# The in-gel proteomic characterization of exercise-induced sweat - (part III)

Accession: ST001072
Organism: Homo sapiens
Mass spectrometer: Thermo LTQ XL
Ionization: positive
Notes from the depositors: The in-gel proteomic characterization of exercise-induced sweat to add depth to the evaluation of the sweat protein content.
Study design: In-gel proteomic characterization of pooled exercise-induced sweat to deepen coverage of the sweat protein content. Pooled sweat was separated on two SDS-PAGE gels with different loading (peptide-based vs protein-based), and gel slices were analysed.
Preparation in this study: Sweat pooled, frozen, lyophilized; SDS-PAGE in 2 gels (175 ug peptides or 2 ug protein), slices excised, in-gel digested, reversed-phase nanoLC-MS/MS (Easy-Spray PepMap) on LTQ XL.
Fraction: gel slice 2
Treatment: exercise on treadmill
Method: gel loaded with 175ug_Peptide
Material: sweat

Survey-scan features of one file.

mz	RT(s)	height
401.985	325	1.0e3
432.859	327	6.2e2
420.993	339	1.8e3
416.037	339	1.2e3
682.899	342	1.1e3
414.270	347	1.9e3
366.849	347	8.5e2
452.871	352	1.1e3
368.887	352	9.3e2
460.953	352	8.4e2
428.842	352	7.0e2
394.302	355	1.2e3
416.037	355	9.9e2
368.845	357	1.5e3
503.108	357	9.5e2
1521.715	365	1.2e3
366.849	368	1.1e3
368.888	380	8.0e2
392.865	387	9.4e2
354.881	391	1.2e3
682.905	394	1.3e3
394.302	396	1.2e3
452.882	396	1.6e3
1521.760	396	1.2e3
518.829	397	1.1e3
364.123	401	2.4e3
441.298	403	7.4e2
416.037	404	9.9e2
430.089	404	9.9e2
534.971	404	8.9e2
379.831	406	6.0e2
358.068	406	5.5e2
366.850	406	5.4e2
371.102	411	3.8e2
475.005	415	9.8e2
489.057	415	8.0e2
475.379	415	7.8e2
417.035	415	6.6e2
568.186	416	5.5e2
361.033	416	4.4e2
399.007	418	5.4e2
373.081	418	4.6e2
384.151	421	1.8e3
366.141	427	1.4e3
689.213	427	8.0e2
360.151	427	4.4e2
422.128	428	1.3e3
401.178	428	8.7e2
437.128	428	6.9e2
527.159	430	1.5e3
391.286	430	6.9e2
452.882	430	6.4e2
350.115	430	5.9e2
365.107	433	5.8e3
390.138	433	4.7e3
552.191	433	2.3e3
392.118	433	4.9e2
393.299	436	3.4e3
413.267	436	3.3e3
404.117	436	2.5e3
376.123	436	1.1e3
388.123	440	1.9e4
509.149	440	1.3e3
354.079	440	7.0e2
382.792	448	2.5e3
428.919	450	3.0e3
430.915	452	9.2e3
560.873	452	7.4e3
423.837	455	6.4e3
430.854	455	4.3e3
559.812	455	4.2e3
418.881	455	3.1e3
689.770	455	3.1e3
566.829	455	2.8e3
420.993	455	1.7e3
503.108	455	1.1e3
388.872	455	1.0e3
405.832	457	1.8e3
608.752	457	1.7e3
458.820	457	1.3e3
429.793	463	3.3e3
571.805	463	2.0e3
387.822	463	1.8e3
407.811	463	1.7e3
705.742	463	1.4e3
384.850	463	1.2e3
365.840	463	7.6e2
372.927	471	2.1e4
367.972	471	2.1e4
376.821	471	1.4e4
386.830	471	1.4e4
381.875	471	1.3e4
371.866	471	1.3e4
355.901	471	1.2e4
382.838	471	1.1e4
366.910	471	9.5e3
501.824	471	9.0e3
389.907	471	7.9e3
394.862	471	7.1e3
391.786	471	6.9e3
